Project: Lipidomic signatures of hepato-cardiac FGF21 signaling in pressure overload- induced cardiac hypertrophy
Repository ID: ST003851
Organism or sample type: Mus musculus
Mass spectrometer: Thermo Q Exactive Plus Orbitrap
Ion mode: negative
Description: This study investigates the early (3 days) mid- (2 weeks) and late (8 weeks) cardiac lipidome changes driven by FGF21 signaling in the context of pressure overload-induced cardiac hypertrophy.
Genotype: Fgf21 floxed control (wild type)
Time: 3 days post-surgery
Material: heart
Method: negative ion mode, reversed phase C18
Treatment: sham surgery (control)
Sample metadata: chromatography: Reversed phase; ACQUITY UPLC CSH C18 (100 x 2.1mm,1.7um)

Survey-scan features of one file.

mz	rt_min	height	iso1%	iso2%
822.5310	4.32	1.6e5	51	-
830.4995	4.36	1.1e5	73	30
855.5044	4.37	1.9e5	-	-
197.8559	4.37	1.0e5	-	-
219.8323	4.39	2.1e5	-	-
894.5888	4.39	1.0e5	66	-
817.5041	4.43	1.4e5	65	-
856.5125	4.43	9.9e4	-	-
287.9040	4.45	2.7e5	-	-
907.5360	4.45	7.0e4	61	-
821.5913	4.46	1.1e5	47	-
1021.4768	4.48	9.1e4	82	-
245.0042	4.48	7.4e4	-	-
283.7819	4.49	1.1e5	-	-
230.9880	4.49	6.7e4	-	-
795.5201	4.49	6.6e4	-	-
229.8613	4.50	1.5e5	-	-
218.9881	4.50	1.4e5	-	-
277.8750	4.50	1.2e5	-	-
402.8815	4.51	1.2e5	38	-
814.5043	4.51	6.9e4	-	-
717.4726	4.52	7.2e4	-	-
276.9236	4.53	6.3e4	-	-
577.4844	4.53	6.3e4	-	-
772.5146	4.54	7.7e4	-	-
245.0042	4.54	7.0e4	-	-
882.5517	4.54	6.6e4	-	-
221.8293	4.55	6.6e4	-	-
806.5361	4.62	1.5e5	60	-
761.5466	4.62	7.2e4	-	-
832.5154	4.63	7.0e4	61	-
652.4570	4.64	2.4e5	38	-
804.5199	4.64	1.1e5	54	-
446.8045	4.68	7.0e4	-	-
399.8871	4.68	6.3e4	-	-
349.8173	4.69	1.2e5	-	-
227.9067	4.69	8.2e4	-	-
183.9162	4.69	6.7e4	-	-
220.8868	4.70	1.1e5	-	-
245.0042	4.72	1.1e5	-	-
347.0139	4.72	6.3e4	-	-
743.4883	4.73	1.1e5	-	-
1071.4920	4.73	1.0e5	71	-
557.0257	4.73	6.7e4	-	-
289.0120	4.75	9.4e4	-	-
932.4249	4.75	8.2e4	-	-
884.4191	4.75	7.5e4	-	-
933.4236	4.76	1.5e5	52	-
860.5461	4.76	1.3e5	50	-
359.8463	4.76	1.3e5	-	-
334.8244	4.76	6.2e4	-	-
358.8484	4.77	8.5e4	-	-
322.7983	4.77	7.5e4	-	-
851.5554	4.77	7.2e4	-	-
216.8455	4.78	1.1e5	-	-
230.9883	4.80	1.0e5	-	-
517.0314	4.80	6.4e4	-	-
898.5623	4.82	2.8e5	62	28
409.3118	4.83	1.7e5	30	-
212.9974	4.83	9.5e4	-	-
183.8551	4.83	7.3e4	-	-
255.0062	4.83	7.1e4	-	-
563.0337	4.83	6.5e4	-	-
834.5309	4.84	1.4e5	-	-
220.9838	4.84	7.6e4	-	-
399.0104	4.84	7.2e4	-	-
984.4438	4.85	6.3e4	86	-
795.5197	4.86	8.0e4	-	-
245.0042	4.86	7.7e4	-	-
835.5341	4.87	7.0e4	-	-
971.4602	4.89	1.2e5	70	-
245.0040	4.89	8.4e4	-	-
288.9041	4.89	6.3e4	-	-
970.4616	4.90	7.7e4	-	-
230.9880	4.94	7.4e4	-	-
856.5512	4.96	1.7e5	59	-
722.4992	4.96	7.3e4	-	-
821.5355	4.96	6.6e4	-	-
973.4760	4.97	7.2e4	64	-
334.8244	5.00	7.1e4	-	-
391.0023	5.01	8.5e4	-	-
245.0042	5.01	7.8e4	-	-
331.8295	5.01	7.0e4	-	-
212.9972	5.03	1.0e5	-	-
804.4990	5.03	9.3e4	-	-
243.9136	5.03	6.9e4	-	-
772.4945	5.04	1.0e5	55	-
332.8274	5.05	2.0e5	-	-
749.5460	5.05	9.5e4	-	-
314.8611	5.07	9.0e4	-	-
286.9963	5.07	7.6e4	-	-
806.4990	5.08	2.2e5	60	-
301.9560	5.08	1.5e5	-	-
860.5467	5.09	1.5e5	57	-
335.0142	5.09	7.1e4	-	-
315.0079	5.09	6.9e4	-	-
431.0331	5.09	6.6e4	-	-
341.8580	5.10	2.7e5	-	-
343.8535	5.10	9.9e4	-	-
996.4771	5.10	9.3e4	-	-
